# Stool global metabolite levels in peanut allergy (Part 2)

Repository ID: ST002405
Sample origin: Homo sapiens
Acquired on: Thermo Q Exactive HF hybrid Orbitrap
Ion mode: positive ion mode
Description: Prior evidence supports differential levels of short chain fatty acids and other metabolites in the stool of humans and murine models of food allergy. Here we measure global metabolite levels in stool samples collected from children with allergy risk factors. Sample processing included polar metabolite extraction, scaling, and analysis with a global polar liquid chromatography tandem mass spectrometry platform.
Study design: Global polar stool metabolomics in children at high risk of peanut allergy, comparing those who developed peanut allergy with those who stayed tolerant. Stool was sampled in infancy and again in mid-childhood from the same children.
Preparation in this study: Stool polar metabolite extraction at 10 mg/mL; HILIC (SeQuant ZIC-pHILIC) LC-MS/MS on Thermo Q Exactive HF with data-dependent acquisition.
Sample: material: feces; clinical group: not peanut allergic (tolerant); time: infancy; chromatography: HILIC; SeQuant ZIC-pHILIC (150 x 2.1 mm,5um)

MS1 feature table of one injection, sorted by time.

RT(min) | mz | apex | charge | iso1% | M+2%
15.81 | 132.0658 | 8.7e4 | - | - | -
15.83 | 105.1047 | 4.4e5 | - | - | -
15.83 | 131.1457 | 1.8e5 | - | - | -
15.83 | 354.2868 | 1.1e5 | - | - | -
15.85 | 104.1182 | 2.2e5 | - | - | -
15.85 | 168.9465 | 2.0e5 | - | - | -
15.85 | 152.1284 | 1.5e5 | - | - | -
15.90 | 115.0954 | 1.1e5 | - | - | -
15.90 | 137.9843 | 1.1e5 | - | - | -
15.90 | 132.1154 | 8.9e4 | - | - | -
15.92 | 123.0409 | 1.7e5 | - | - | -
15.92 | 202.9217 | 1.0e5 | - | - | -
15.92 | 138.0916 | 8.9e4 | - | - | -
15.92 | 100.1127 | 8.7e4 | - | - | -
15.94 | 132.0659 | 1.5e5 | - | - | -
15.94 | 171.1497 | 1.5e5 | - | - | -
15.94 | 103.8557 | 1.5e5 | - | - | -
15.96 | 104.1195 | 1.7e5 | - | - | -
15.98 | 104.1458 | 1.2e5 | - | - | -
15.98 | 332.1491 | 1.0e5 | - | - | -
15.98 | 74.0857 | 1.0e5 | - | - | -
16.02 | 214.0899 | 9.1e4 | - | - | -
16.06 | 104.0887 | 4.7e5 | - | - | -
16.06 | 146.9809 | 1.5e5 | - | - | -
16.11 | 310.1699 | 3.1e5 | - | - | -
16.11 | 137.9843 | 1.6e5 | - | - | -
16.13 | 132.1024 | 4.7e5 | - | - | -
16.13 | 104.1270 | 2.9e5 | - | - | -
16.17 | 149.1079 | 1.0e5 | - | - | -
16.19 | 310.1677 | 2.8e5 | - | - | -
16.23 | 103.1237 | 2.0e5 | - | - | -
16.25 | 137.9844 | 1.5e5 | - | - | -
16.25 | 149.1079 | 1.2e5 | - | - | -
16.27 | 234.0776 | 5.9e5 | - | - | -
16.27 | 118.0868 | 4.5e5 | - | - | -
16.27 | 90.0556 | 4.3e5 | - | - | -
16.27 | 163.1332 | 2.4e5 | 1 | 9 | -
16.27 | 132.0660 | 1.5e5 | - | - | -
16.27 | 130.0868 | 1.2e5 | - | - | -
16.27 | 114.1282 | 1.1e5 | - | - | -
16.30 | 156.0773 | 2.7e5 | - | - | -
16.30 | 202.9224 | 1.2e5 | - | - | -
16.38 | 213.0988 | 3.7e5 | - | - | -
16.38 | 105.0429 | 1.2e5 | - | - | -
16.43 | 214.0910 | 1.2e5 | - | - | -
16.45 | 238.1553 | 3.4e5 | 1 | 9 | -
16.45 | 137.9844 | 1.9e5 | 1 | 4 | -
16.45 | 114.1284 | 1.1e5 | - | - | -
16.45 | 180.1600 | 1.1e5 | - | - | -
16.45 | 265.1105 | 9.8e4 | - | - | -
16.45 | 247.1389 | 9.6e4 | - | - | -
16.45 | 207.1591 | 9.5e4 | - | - | -
16.45 | 162.9297 | 9.2e4 | - | - | -
16.47 | 204.1481 | 5.1e5 | 1 | 7 | 4
16.47 | 265.1130 | 1.1e5 | - | - | -
16.49 | 247.1412 | 8.7e4 | - | - | -
16.51 | 134.1180 | 2.8e5 | 1 | 3 | -
16.51 | 203.0989 | 2.6e5 | - | - | -
16.51 | 203.2018 | 2.0e5 | 1 | 11 | -
16.53 | 137.9844 | 1.6e5 | - | - | -
16.57 | 238.1559 | 2.3e5 | - | - | -
16.57 | 180.0449 | 1.7e5 | - | - | -
16.62 | 158.1293 | 8.7e4 | - | - | -
16.64 | 214.0917 | 1.1e5 | - | - | -
16.70 | 90.0920 | 6.8e5 | - | - | -
16.70 | 97.9919 | 3.1e5 | - | - | -
16.70 | 234.0779 | 2.8e5 | - | - | -
16.70 | 171.1133 | 2.6e5 | - | - | -
16.73 | 171.1496 | 2.1e5 | - | - | -
16.75 | 118.0867 | 5.1e5 | - | - | -
16.75 | 163.1333 | 2.4e5 | - | - | -
16.75 | 213.0988 | 1.9e5 | 1 | 15 | -
16.75 | 202.9225 | 1.6e5 | - | - | -
16.75 | 349.1809 | 8.8e4 | 1 | 21 | -
16.77 | 138.0625 | 1.4e5 | - | - | -
16.77 | 121.0890 | 9.3e4 | - | - | -
16.81 | 117.1028 | 1.4e5 | - | - | -
16.83 | 137.9846 | 1.9e5 | - | - | -
16.83 | 132.0661 | 1.3e5 | - | - | -
16.83 | 349.1774 | 9.6e4 | 1 | 14 | -
16.88 | 138.1211 | 1.4e5 | 1 | 8 | -
16.88 | 162.9297 | 9.5e4 | - | - | -
16.92 | 118.0657 | 2.8e5 | - | - | -
16.92 | 298.1860 | 2.2e5 | 1 | 13 | -
16.96 | 103.0549 | 2.9e5 | - | - | -
16.96 | 298.1885 | 2.3e5 | 1 | 12 | -
16.96 | 91.0550 | 1.4e5 | - | - | -
16.96 | 121.0895 | 1.3e5 | - | - | -
16.96 | 138.1202 | 1.3e5 | - | - | -
16.96 | 121.0405 | 9.9e4 | - | - | -
17.00 | 146.9808 | 2.7e5 | - | - | -
17.00 | 152.0922 | 1.8e5 | - | - | -
17.00 | 91.0549 | 1.3e5 | - | - | -
17.02 | 151.6259 | 6.1e5 | - | - | -
17.02 | 138.0621 | 1.3e5 | 1 | 10 | -
17.02 | 121.0410 | 1.3e5 | 1 | 9 | -
17.02 | 213.1241 | 1.0e5 | - | - | -
17.05 | 213.0988 | 1.6e5 | - | - | -
17.07 | 273.1463 | 9.1e4 | 1 | 17 | -
17.09 | 546.1305 | 1.7e5 | 1 | 21 | -
17.09 | 213.1225 | 1.0e5 | - | - | -
17.13 | 121.0893 | 1.2e5 | - | - | -
17.15 | 266.1585 | 1.4e5 | 1 | 14 | 17
17.15 | 138.1213 | 1.2e5 | - | - | -
17.19 | 152.0923 | 1.3e5 | - | - | -
17.19 | 121.0894 | 1.1e5 | - | - | -
17.19 | 202.9219 | 1.1e5 | - | - | -
17.19 | 189.2074 | 1.1e5 | - | - | -
17.19 | 138.0630 | 8.8e4 | - | - | -
17.28 | 130.0868 | 1.8e5 | - | - | -
17.28 | 266.1609 | 1.3e5 | 1 | 19 | -
17.28 | 121.0888 | 8.7e4 | - | - | -
17.30 | 239.1380 | 1.6e5 | 1 | 15 | -
17.30 | 202.9222 | 1.3e5 | - | - | -
17.32 | 239.1399 | 2.3e5 | 1 | 11 | -
17.32 | 168.1218 | 1.3e5 | - | - | -
17.39 | 189.1134 | 8.9e4 | - | - | -
17.45 | 76.0765 | 1.4e5 | - | - | -
17.45 | 132.0662 | 1.1e5 | - | - | -
17.49 | 171.1497 | 1.8e5 | - | - | -
17.51 | 70.0660 | 1.9e5 | - | - | -
17.51 | 156.0773 | 1.1e5 | - | - | -
17.58 | 177.0615 | 3.5e5 | - | - | -
17.58 | 254.1622 | 1.8e5 | 1 | 11 | -
17.60 | 177.0875 | 3.4e5 | 1 | 5 | -
17.60 | 213.0990 | 1.2e5 | - | - | -
17.62 | 70.0660 | 2.4e5 | - | - | -
17.62 | 137.9844 | 2.1e5 | - | - | -
17.65 | 133.1245 | 9.5e4 | - | - | -
17.69 | 133.1256 | 9.5e4 | - | - | -
17.76 | 254.1600 | 1.5e5 | - | - | -
17.78 | 86.0608 | 4.3e5 | - | - | -
17.78 | 103.0872 | 3.7e5 | 1 | 4 | -
17.78 | 234.0775 | 1.5e5 | 1 | 7 | -
17.89 | 162.9297 | 9.0e4 | - | - | -
18.00 | 234.0779 | 1.6e5 | - | - | -
18.04 | 213.0990 | 1.2e5 | - | - | -
18.09 | 234.0775 | 1.9e5 | - | - | -
18.13 | 117.1028 | 1.5e5 | - | - | -
18.20 | 90.0920 | 6.5e5 | 1 | 1 | -
18.20 | 100.0763 | 3.1e5 | - | - | -
18.22 | 234.0775 | 1.9e5 | 1 | 5 | -
18.31 | 319.1615 | 6.6e5 | 1 | 5 | -
18.31 | 213.0990 | 1.4e5 | - | - | -
18.48 | 156.0773 | 2.0e5 | - | - | -
18.50 | 202.9220 | 3.2e5 | - | - | -
18.50 | 199.1082 | 1.2e5 | 1 | 6 | -
18.59 | 168.9464 | 5.9e5 | - | - | -
18.62 | 162.9296 | 1.4e5 | - | - | -
18.66 | 132.0773 | 1.8e5 | - | - | -
18.66 | 87.0448 | 1.2e5 | - | - | -
18.73 | 236.1842 | 2.8e5 | 1 | 3 | -
18.75 | 76.0765 | 1.4e5 | - | - | -
18.89 | 112.0874 | 6.2e5 | - | - | -
18.89 | 123.0408 | 4.3e5 | 1 | 5 | -
18.89 | 156.0773 | 1.5e5 | - | - | -
18.93 | 74.0609 | 1.8e5 | - | - | -
18.98 | 236.1840 | 2.4e5 | - | - | -
19.11 | 236.1837 | 2.3e5 | - | - | -
19.11 | 256.1019 | 9.8e4 | - | - | -
19.13 | 180.0448 | 1.5e5 | - | - | -
19.15 | 74.0608 | 1.8e5 | - | - | -
19.15 | 147.1448 | 1.1e5 | - | - | -
19.18 | 123.0408 | 3.4e5 | - | - | -
19.18 | 156.0772 | 2.0e5 | - | - | -
19.18 | 214.0907 | 1.1e5 | 1 | 10 | -
19.20 | 234.0775 | 5.4e5 | - | - | -
19.20 | 231.0685 | 1.2e5 | - | - | -
19.25 | 213.0987 | 2.2e5 | 1 | 9 | 5
19.27 | 132.1023 | 4.9e5 | - | - | -
19.27 | 358.2018 | 1.9e5 | 1 | 13 | -
19.29 | 188.1762 | 1.0e5 | 1 | 14 | -
19.31 | 231.0700 | 1.2e5 | - | - | -
19.31 | 148.1103 | 1.1e5 | - | - | -
19.33 | 191.1029 | 3.7e5 | - | - | -
19.33 | 115.0871 | 2.2e5 | - | - | -
19.36 | 358.1990 | 2.0e5 | 1 | 14 | 5
19.36 | 137.1038 | 1.4e5 | - | - | -
19.36 | 147.1450 | 1.3e5 | - | - | -
19.36 | 214.0915 | 9.8e4 | - | - | -
19.36 | 147.0816 | 9.7e4 | 1 | 10 | -
19.38 | 191.0770 | 6.8e5 | - | - | -
19.44 | 171.1132 | 2.3e5 | - | - | -
19.44 | 167.0819 | 2.0e5 | - | - | -
19.57 | 102.0919 | 1.2e5 | - | - | -
19.61 | 128.0711 | 1.3e5 | - | - | -
19.63 | 236.1842 | 2.4e5 | 1 | 4 | -
19.65 | 74.0608 | 2.0e5 | - | - | -
19.74 | 123.0408 | 3.8e5 | - | - | -
19.74 | 121.0652 | 1.5e5 | - | - | -
19.78 | 234.0778 | 1.6e5 | - | - | -
19.81 | 202.9219 | 2.4e5 | - | - | -
19.87 | 103.1235 | 6.5e5 | - | - | -
19.87 | 162.1128 | 2.0e5 | 1 | 7 | -
19.93 | 123.0557 | 9.0e4 | - | - | -
20.04 | 137.0418 | 2.4e5 | - | - | -
20.08 | 138.0684 | 2.1e5 | - | - | -
20.10 | 175.1605 | 9.7e4 | - | - | -
20.17 | 137.0422 | 2.4e5 | 1 | 9 | -
20.19 | 137.1000 | 2.3e5 | - | - | -
